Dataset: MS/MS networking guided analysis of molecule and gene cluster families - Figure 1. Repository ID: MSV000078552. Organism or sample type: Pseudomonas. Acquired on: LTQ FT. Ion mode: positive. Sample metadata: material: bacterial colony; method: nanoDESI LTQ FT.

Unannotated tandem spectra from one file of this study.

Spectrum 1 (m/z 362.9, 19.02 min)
215.2 | 16
225.5 | 13
227.1 | 80
235.2 | 11
247.3 | 11
254.4 | 12
263.2 | 22
264.4 | 15
277.1 | 16
281.3 | 23
289.6 | 14
294.1 | 27
295.1 | 100
299.6 | 15
302.4 | 24
305.4 | 30
316.3 | 36
317.3 | 13
318.3 | 14
319.5 | 11
332.2 | 27
333.1 | 11
343.7 | 32
344.4 | 67
345.3 | 72
346.5 | 29
352.6 | 20
353.3 | 18

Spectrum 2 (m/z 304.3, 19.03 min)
91.1 | 11
107.1 | 13
121.2 | 19
135.2 | 19
149.2 | 31
163.3 | 25
167.1 | 42
177.3 | 16
199.3 | 9
212.3 | 51
213.2 | 10
219.2 | 13
233.3 | 10
235.0 | 85
236.2 | 30
237.0 | 23
244.2 | 18
245.2 | 50
247.3 | 12
257.1 | 10
258.2 | 15
260.4 | 16
285.2 | 34
286.4 | 82
287.3 | 100
288.3 | 10
294.6 | 16
295.5 | 14

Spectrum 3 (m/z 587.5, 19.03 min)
186.2 | 15
349.4 | 74
350.4 | 16
376.4 | 24
447.4 | 13
451.2 | 30
475.1 | 17
486.4 | 22
500.7 | 18
501.6 | 18
502.7 | 11
518.9 | 63
527.2 | 30
528.4 | 28
530.4 | 12
531.3 | 29
540.2 | 19
541.1 | 29
542.2 | 11
543.5 | 12
553.4 | 46
556.1 | 44
564.2 | 14
568.3 | 36
569.4 | 67
570.5 | 33
577.9 | 100
578.8 | 77

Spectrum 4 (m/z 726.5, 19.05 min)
545.6 | 9
563.6 | 9
585.6 | 24
657.0 | 9
658.1 | 5
659.1 | 6
679.0 | 8
680.1 | 15
681.3 | 4
683.5 | 100
691.2 | 4
702.4 | 10
703.3 | 5
707.3 | 10
708.3 | 10
709.4 | 8

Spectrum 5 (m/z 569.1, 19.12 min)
245.2 | 20
347.3 | 43
407.3 | 100
408.3 | 21
433.2 | 19
435.6 | 13
453.4 | 13
454.4 | 13
455.4 | 13
485.1 | 16
500.1 | 56
501.0 | 89
502.0 | 32
509.3 | 58
511.2 | 24
518.1 | 24
519.2 | 16
521.4 | 14
523.0 | 37
524.1 | 32
525.4 | 12
526.3 | 16
536.9 | 11
550.2 | 42
551.3 | 75
552.3 | 20
559.1 | 20
568.8 | 14

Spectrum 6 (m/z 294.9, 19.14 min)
227.0 | 100
276.4 | 13
277.2 | 15

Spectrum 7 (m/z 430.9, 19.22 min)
227.0 | 17
295.1 | 12
362.9 | 100

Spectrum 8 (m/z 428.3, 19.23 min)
290.6 | 8
291.3 | 23
301.3 | 12
307.3 | 22
314.3 | 9
315.3 | 19
321.1 | 49
324.5 | 21
341.0 | 23
346.3 | 14
359.2 | 78
360.1 | 39
361.0 | 38
367.1 | 100
368.2 | 12
371.3 | 13
372.4 | 10
381.1 | 68
382.1 | 26
383.3 | 15
399.1 | 8
405.2 | 14
409.3 | 78
410.3 | 53
411.4 | 29
418.0 | 9
418.7 | 22
419.6 | 19

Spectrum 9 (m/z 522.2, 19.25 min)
320.3 | 5
385.0 | 21
394.4 | 7
400.4 | 5
453.0 | 100
454.0 | 12
455.1 | 12
467.5 | 4
473.0 | 5
474.9 | 23
475.9 | 5
477.1 | 9
487.6 | 4
498.7 | 5
502.7 | 6
503.5 | 19
504.5 | 18
512.2 | 8

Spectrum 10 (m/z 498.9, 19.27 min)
227.1 | 11
363.0 | 52
430.9 | 100
453.0 | 6
481.3 | 5

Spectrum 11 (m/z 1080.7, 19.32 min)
595.4 | 14
596.4 | 10
599.5 | 7
600.5 | 8
664.6 | 7
665.6 | 12
666.6 | 8
682.5 | 29
683.6 | 26
684.5 | 12
685.6 | 8
726.5 | 14
727.5 | 11
780.5 | 13
781.5 | 13
797.5 | 83
798.5 | 100
799.5 | 7
815.6 | 7
950.0 | 9
950.8 | 11
951.6 | 7
967.6 | 30
968.6 | 60
1046.7 | 7
1062.7 | 19
1063.7 | 52
1064.6 | 44

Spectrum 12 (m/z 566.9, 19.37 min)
282.4 | 26
310.5 | 21
311.3 | 13
312.4 | 20
411.1 | 18
429.7 | 12
430.9 | 100
437.4 | 13
443.5 | 18
486.4 | 38
493.7 | 18
497.0 | 14
498.1 | 44
499.0 | 54
508.9 | 54
509.8 | 28
516.6 | 33
520.1 | 32
521.2 | 32
536.1 | 16
538.5 | 13
543.0 | 26
547.6 | 43
548.5 | 61
549.3 | 35
551.7 | 35
556.8 | 52
557.8 | 36

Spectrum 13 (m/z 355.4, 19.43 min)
153.3 | 5
157.1 | 6
175.3 | 5
191.8 | 5
217.2 | 8
219.1 | 10
264.4 | 9
267.2 | 85
268.2 | 7
283.4 | 8
285.1 | 17
287.0 | 100
288.2 | 24
295.2 | 6
308.3 | 5
309.2 | 14
310.3 | 11
311.2 | 8
319.3 | 8
326.3 | 7
327.0 | 10
335.7 | 5
336.3 | 30
337.2 | 80
338.3 | 13
339.4 | 6
345.2 | 5
355.1 | 10

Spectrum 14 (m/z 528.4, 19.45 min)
203.2 | 5
305.3 | 5
347.2 | 94
348.3 | 13
365.3 | 100
366.4 | 13
459.1 | 5
461.0 | 4
467.3 | 49
468.4 | 8
509.3 | 29
510.4 | 11
511.3 | 5
518.9 | 7

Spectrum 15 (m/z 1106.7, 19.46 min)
599.5 | 11
621.4 | 13
622.5 | 10
639.4 | 8
664.6 | 11
665.6 | 11
666.5 | 9
682.6 | 29
683.7 | 17
684.6 | 13
752.4 | 17
753.5 | 11
779.5 | 8
780.5 | 17
781.5 | 9
797.5 | 100
798.6 | 71
799.7 | 10
975.6 | 8
976.7 | 15
993.6 | 34
994.6 | 41
995.8 | 19
1072.8 | 9
1088.8 | 24
1089.8 | 34
1090.7 | 51
1091.7 | 10

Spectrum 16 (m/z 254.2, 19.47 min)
194.3 | 9
195.2 | 20
196.2 | 12
235.2 | 5
237.2 | 100
238.3 | 6

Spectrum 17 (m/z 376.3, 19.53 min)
205.2 | 9
226.3 | 8
227.1 | 11
239.3 | 10
241.1 | 15
247.4 | 7
248.3 | 8
262.7 | 13
279.3 | 7
290.2 | 7
291.1 | 12
299.2 | 8
305.3 | 9
307.0 | 100
308.2 | 10
309.1 | 57
321.3 | 8
329.2 | 45
331.1 | 33
332.2 | 10
357.3 | 65
358.5 | 50
359.2 | 29
365.8 | 14
366.6 | 7
368.1 | 10
369.9 | 8
372.0 | 11

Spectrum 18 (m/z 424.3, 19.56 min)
237.2 | 66
265.2 | 16
266.3 | 28
282.3 | 11
287.1 | 36
289.0 | 100
310.3 | 9
338.5 | 8
355.1 | 36
356.3 | 14
357.1 | 27
365.3 | 13
376.7 | 5
377.4 | 45
378.3 | 15
379.3 | 5
394.8 | 5
405.2 | 11
406.4 | 12
407.4 | 7
415.0 | 25

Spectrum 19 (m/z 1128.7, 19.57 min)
478.5 | 6
508.6 | 6
591.6 | 13
592.6 | 4
621.6 | 13
704.6 | 100
705.6 | 38
706.6 | 7
802.7 | 7
819.5 | 6
902.7 | 4
969.7 | 7
970.8 | 5
971.8 | 4
974.7 | 10
975.7 | 5
1015.7 | 40
1016.8 | 24
1017.8 | 23
1018.8 | 10
1110.8 | 8
1111.7 | 8
1112.8 | 8

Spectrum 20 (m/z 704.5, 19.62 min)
431.0 | 26
498.9 | 6
566.8 | 100
591.5 | 11
621.6 | 6
622.7 | 4
634.9 | 49
636.1 | 6
636.9 | 8
656.8 | 15
657.9 | 5
680.4 | 8
681.6 | 6
685.3 | 9

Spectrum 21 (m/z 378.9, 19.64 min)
242.0 | 8
243.0 | 100
310.0 | 12
311.0 | 31
318.5 | 6
322.4 | 14
332.4 | 14
348.3 | 6
354.8 | 6
360.4 | 25
361.2 | 21
369.7 | 6

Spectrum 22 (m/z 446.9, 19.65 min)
243.1 | 15
311.0 | 29
363.0 | 7
378.9 | 100
429.3 | 8
437.1 | 6

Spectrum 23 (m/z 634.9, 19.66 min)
362.9 | 12
431.0 | 37
497.8 | 8
498.9 | 100
566.0 | 22
566.8 | 56
574.2 | 78
575.0 | 8
585.2 | 6
588.1 | 19
589.0 | 9
610.8 | 9
615.6 | 9
616.6 | 13
617.5 | 10
625.2 | 8

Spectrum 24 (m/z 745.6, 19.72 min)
497.2 | 6
562.9 | 7
604.9 | 7
609.0 | 11
659.2 | 6
661.1 | 8
662.4 | 7
676.3 | 20
677.1 | 100
678.2 | 23
679.1 | 11
695.0 | 28
696.0 | 7
697.5 | 7
698.4 | 7
699.0 | 34
700.2 | 22
702.0 | 10
703.6 | 11
709.8 | 7
719.5 | 9
721.7 | 13
722.5 | 18
723.2 | 20
726.8 | 57
728.2 | 27
735.8 | 13
736.6 | 8

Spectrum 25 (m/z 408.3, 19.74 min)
220.3 | 15
221.2 | 57
222.3 | 13
227.1 | 5
248.4 | 18
249.2 | 26
250.3 | 100
266.4 | 88
271.0 | 90
272.1 | 6
273.1 | 8
278.3 | 8
292.4 | 4
294.3 | 12
334.5 | 5
339.2 | 27
340.2 | 5
341.1 | 8
351.2 | 5
361.2 | 27
362.4 | 69
372.7 | 6
389.2 | 15
390.3 | 24
391.3 | 13
398.9 | 5
399.9 | 7

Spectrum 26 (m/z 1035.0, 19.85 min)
773.3 | 19
793.2 | 18
825.4 | 20
844.5 | 100
855.6 | 22
862.3 | 23
863.0 | 22
898.8 | 22
920.7 | 30
963.6 | 52
964.6 | 27
965.5 | 23
966.4 | 93
967.5 | 20
987.9 | 32
988.9 | 47
991.2 | 19
992.0 | 22
993.5 | 18
1000.3 | 45
1001.5 | 62
1002.3 | 22
1010.9 | 40
1011.7 | 39
1013.7 | 23
1016.2 | 79
1017.1 | 48
1017.8 | 51

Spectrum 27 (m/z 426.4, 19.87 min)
237.3 | 6
238.2 | 6
289.0 | 100
290.0 | 8
357.1 | 54
358.2 | 8
365.3 | 9
379.4 | 10
380.4 | 6
407.4 | 11
408.3 | 6
417.0 | 8

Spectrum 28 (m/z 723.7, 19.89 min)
586.9 | 48
588.0 | 13
595.6 | 11
609.7 | 12
614.8 | 8
654.4 | 13
655.0 | 73
656.0 | 41
657.2 | 10
658.0 | 8
672.7 | 17
673.8 | 11
676.9 | 100
677.8 | 59
679.0 | 9
680.0 | 8
681.1 | 11
688.7 | 8
689.4 | 18
690.2 | 14
699.2 | 17
700.0 | 52
700.9 | 25
704.8 | 39
706.2 | 37
707.2 | 9
713.4 | 12
714.4 | 9

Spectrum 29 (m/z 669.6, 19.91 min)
351.3 | 6
397.1 | 6
413.4 | 19
414.3 | 5
465.2 | 26
531.9 | 36
533.0 | 61
549.2 | 21
583.8 | 7
585.0 | 5
597.6 | 5
600.0 | 34
601.0 | 100
602.0 | 19
602.9 | 6
607.1 | 5
609.5 | 6
621.0 | 6
622.1 | 30
623.0 | 55
623.8 | 10
634.7 | 9
638.3 | 7
645.7 | 38
650.4 | 21
651.3 | 35
652.7 | 13
659.7 | 10

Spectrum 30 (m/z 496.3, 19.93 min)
270.2 | 5
359.1 | 34
360.9 | 12
362.1 | 5
375.3 | 6
383.3 | 6
396.7 | 6
425.3 | 6
427.0 | 100
428.1 | 27
429.0 | 41
435.2 | 11
437.5 | 15
439.4 | 8
449.0 | 16
450.0 | 10
450.9 | 12
451.6 | 6
453.4 | 5
459.1 | 6
477.3 | 28
478.5 | 36
479.5 | 18
481.8 | 6
483.3 | 7
484.4 | 5
486.5 | 11
487.3 | 7

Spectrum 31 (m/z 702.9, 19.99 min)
362.9 | 8
431.0 | 67
497.3 | 8
499.1 | 15
541.2 | 6
565.1 | 17
566.2 | 31
567.0 | 100
633.2 | 40
634.1 | 39
634.9 | 78
636.0 | 7
642.0 | 8
655.2 | 33
656.0 | 63
657.1 | 33
658.0 | 7
668.9 | 15
670.1 | 9
673.8 | 7
678.6 | 29
679.3 | 18
680.3 | 8
683.7 | 41
684.7 | 24
685.5 | 19
686.3 | 7
693.0 | 6

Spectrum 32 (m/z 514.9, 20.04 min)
243.2 | 10
337.1 | 7
344.2 | 14
353.3 | 15
377.9 | 6
379.0 | 43
398.2 | 7
401.2 | 7
425.4 | 11
434.3 | 19
445.9 | 36
446.9 | 100
448.0 | 7
455.5 | 6
465.0 | 7
467.5 | 7
468.4 | 20
469.2 | 8
485.3 | 11
491.5 | 7
492.5 | 7
495.6 | 22
496.5 | 33
497.4 | 33
498.4 | 7
502.3 | 9
505.1 | 23
506.0 | 19

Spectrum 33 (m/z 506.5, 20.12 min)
369.0 | 25
376.5 | 7
437.0 | 100
438.0 | 17
439.1 | 23
456.9 | 7
459.3 | 9
460.1 | 6
461.1 | 12
463.6 | 4
487.4 | 16
488.5 | 21
489.5 | 6
496.5 | 9
497.2 | 6
506.6 | 11

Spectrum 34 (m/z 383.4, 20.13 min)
211.4 | 16
219.3 | 15
247.2 | 11
254.4 | 12
267.2 | 12
293.4 | 13
299.3 | 11
307.4 | 10
310.5 | 10
311.2 | 37
314.2 | 33
315.0 | 100
316.2 | 22
322.4 | 14
323.5 | 18
327.3 | 12
332.8 | 24
336.2 | 39
337.0 | 46
338.3 | 18
346.3 | 12
347.3 | 16
354.4 | 36
355.2 | 17
364.3 | 86
365.3 | 67
366.3 | 11
374.0 | 24

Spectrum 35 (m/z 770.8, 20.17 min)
499.0 | 24
566.9 | 31
575.6 | 12
634.7 | 81
658.5 | 39
686.5 | 18
699.5 | 17
700.8 | 9
702.3 | 58
703.0 | 100
703.9 | 13
705.1 | 10
711.2 | 15
722.0 | 13
723.7 | 60
724.7 | 46
725.7 | 25
726.8 | 9
736.1 | 11
737.0 | 11
746.6 | 15
747.3 | 46
748.2 | 25
751.8 | 46
752.7 | 52
753.6 | 16
760.5 | 10
771.2 | 9

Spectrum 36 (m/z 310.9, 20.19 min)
95.2 | 6
111.2 | 5
135.2 | 8
142.1 | 5
149.3 | 7
163.3 | 8
165.1 | 4
170.2 | 4
177.3 | 4
191.2 | 4
198.4 | 6
205.3 | 4
212.3 | 6
219.4 | 4
226.4 | 6
243.1 | 21
275.4 | 78
276.4 | 6
282.3 | 5
292.3 | 12
293.4 | 100
294.4 | 7

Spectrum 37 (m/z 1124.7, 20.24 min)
553.5 | 35
599.5 | 10
621.6 | 5
718.5 | 8
725.5 | 5
726.6 | 19
762.6 | 29
771.7 | 10
806.5 | 19
824.6 | 10
899.8 | 5
965.7 | 5
978.6 | 18
996.7 | 20
1011.8 | 10
1062.7 | 5
1080.7 | 7
1088.8 | 5
1096.7 | 5
1106.8 | 100
1107.8 | 12

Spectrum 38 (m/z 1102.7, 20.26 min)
478.5 | 5
508.5 | 4
591.5 | 14
592.6 | 5
621.6 | 12
622.6 | 5
704.6 | 100
705.6 | 47
706.6 | 9
802.6 | 5
819.7 | 7
876.7 | 4
943.7 | 7
944.8 | 6
974.7 | 11
975.7 | 7
989.8 | 52
990.8 | 37
991.7 | 12
1084.8 | 9
1085.8 | 12
1086.8 | 6

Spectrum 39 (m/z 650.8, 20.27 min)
371.4 | 9
514.3 | 13
515.1 | 26
566.9 | 11
581.4 | 28
582.0 | 54
583.0 | 100
583.9 | 22
585.0 | 10
586.8 | 8
599.5 | 10
600.6 | 14
601.9 | 12
603.2 | 12
603.9 | 31
605.1 | 30
606.1 | 14
616.3 | 14
617.4 | 8
621.6 | 8
626.7 | 38
627.5 | 23
628.4 | 9
631.3 | 22
632.0 | 42
633.1 | 42
640.7 | 9
645.0 | 10

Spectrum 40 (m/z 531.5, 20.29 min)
366.2 | 17
368.4 | 12
372.4 | 12
376.5 | 12
394.8 | 35
410.7 | 14
458.1 | 13
462.2 | 74
463.1 | 100
464.0 | 35
465.0 | 16
466.4 | 12
470.5 | 23
481.1 | 15
482.0 | 15
484.1 | 40
485.1 | 14
486.2 | 24
487.6 | 29
495.2 | 19
496.4 | 11
503.3 | 14
512.3 | 95
513.4 | 73
514.4 | 37
521.3 | 57
529.8 | 11
531.1 | 31

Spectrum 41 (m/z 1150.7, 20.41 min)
553.4 | 24
599.5 | 12
643.5 | 4
718.5 | 6
722.7 | 5
726.6 | 20
762.5 | 22
771.7 | 6
806.7 | 18
807.7 | 5
824.5 | 14
925.8 | 4
978.6 | 18
991.8 | 8
996.7 | 17
1035.8 | 7
1037.7 | 14
1088.7 | 7
1106.6 | 4
1122.6 | 5
1132.2 | 11
1132.8 | 100
1133.8 | 25

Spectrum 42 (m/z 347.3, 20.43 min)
185.3 | 12
211.3 | 9
221.6 | 7
233.3 | 7
259.2 | 6
263.1 | 7
265.3 | 8
275.3 | 16
276.8 | 9
278.3 | 22
279.0 | 77
280.1 | 6
284.3 | 6
286.5 | 6
287.3 | 13
289.0 | 6
300.1 | 23
301.0 | 100
302.2 | 9
303.5 | 10
317.3 | 10
319.3 | 13
320.6 | 6
326.5 | 7
328.2 | 44
329.2 | 69
330.3 | 82
331.4 | 22

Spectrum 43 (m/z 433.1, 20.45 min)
207.1 | 31
227.2 | 5
267.0 | 5
296.0 | 6
297.1 | 8
327.2 | 5
363.2 | 14
364.0 | 36
365.2 | 100
386.2 | 5
387.2 | 52
414.4 | 9
415.3 | 45

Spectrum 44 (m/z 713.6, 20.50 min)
526.3 | 25
573.5 | 15
578.2 | 20
645.8 | 56
647.0 | 100
648.0 | 46
648.9 | 30
651.0 | 16
654.8 | 14
657.5 | 30
665.1 | 15
668.0 | 62
668.9 | 58
670.0 | 32
670.9 | 27
671.6 | 80
678.5 | 14
681.3 | 20
682.4 | 17
691.3 | 46
692.2 | 43
693.1 | 18
694.6 | 14
696.0 | 48
696.7 | 78
697.7 | 66
698.4 | 24
699.0 | 25

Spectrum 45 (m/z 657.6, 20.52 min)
397.4 | 8
452.9 | 15
483.6 | 7
520.3 | 23
521.0 | 62
573.1 | 14
588.2 | 31
588.9 | 100
590.0 | 24
593.1 | 7
598.2 | 19
599.0 | 9
606.6 | 8
607.7 | 8
608.9 | 9
609.9 | 12
610.9 | 72
611.7 | 9
612.4 | 16
613.5 | 16
625.3 | 6
627.3 | 8
633.5 | 11
634.2 | 9
638.5 | 44
639.4 | 59
640.5 | 8
647.5 | 10

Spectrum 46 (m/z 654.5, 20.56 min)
509.4 | 18
517.0 | 34
538.6 | 12
571.2 | 18
585.0 | 94
586.0 | 35
587.0 | 100
588.2 | 12
589.0 | 13
593.0 | 13
604.8 | 14
607.1 | 39
608.1 | 29
609.1 | 46
610.5 | 18
611.6 | 18
619.3 | 14
621.2 | 19
622.4 | 26
625.6 | 23
629.8 | 25
630.5 | 73
631.7 | 22
634.7 | 19
635.4 | 52
636.4 | 55
638.1 | 14
645.8 | 14

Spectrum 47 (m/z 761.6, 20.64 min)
413.4 | 22
415.4 | 14
441.4 | 33
478.4 | 19
480.6 | 13
506.4 | 44
624.8 | 52
647.5 | 30
648.1 | 13
677.3 | 21
680.3 | 21
683.5 | 14
691.3 | 15
692.1 | 20
693.0 | 100
694.1 | 35
711.6 | 13
714.7 | 64
715.7 | 47
717.6 | 16
718.7 | 49
719.7 | 32
730.9 | 14
737.3 | 33
738.2 | 20
742.6 | 71
743.4 | 20
744.5 | 59

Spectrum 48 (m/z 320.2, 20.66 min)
109.3 | 10
123.1 | 19
151.1 | 14
165.0 | 12
167.0 | 9
183.2 | 29
204.2 | 12
205.2 | 10
234.1 | 15
235.1 | 16
248.4 | 9
249.3 | 12
251.0 | 100
252.1 | 28
253.1 | 54
260.3 | 10
261.3 | 37
262.2 | 14
263.3 | 22
273.1 | 27
274.2 | 15
275.2 | 29
277.2 | 12
289.1 | 11
290.3 | 9
301.3 | 97
302.3 | 96
303.3 | 60

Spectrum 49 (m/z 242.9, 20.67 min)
107.1 | 27
175.0 | 100
207.3 | 4
225.2 | 13

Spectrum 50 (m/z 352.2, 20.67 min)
128.1 | 6
139.0 | 6
165.4 | 11
193.4 | 6
210.3 | 15
217.0 | 6
223.3 | 6
225.3 | 6
226.6 | 8
235.0 | 6
240.3 | 6
267.1 | 14
275.1 | 7
283.1 | 47
284.1 | 13
285.2 | 19
291.3 | 10
299.5 | 11
304.3 | 6
305.0 | 9
307.2 | 13
308.6 | 9
310.2 | 6
317.5 | 17
324.3 | 10
333.2 | 37
334.4 | 45
335.3 | 100

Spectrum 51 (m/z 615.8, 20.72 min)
478.5 | 12
479.2 | 6
485.4 | 5
488.1 | 5
503.4 | 10
525.3 | 6
531.2 | 5
543.2 | 9
546.9 | 48
548.1 | 21
550.2 | 9
555.4 | 14
556.2 | 6
557.4 | 100
565.0 | 12
569.0 | 18
569.9 | 12
570.7 | 6
572.5 | 6
573.6 | 6
584.1 | 6
592.2 | 8
593.0 | 9
596.4 | 29
597.2 | 37
598.2 | 24
606.2 | 6
615.5 | 7
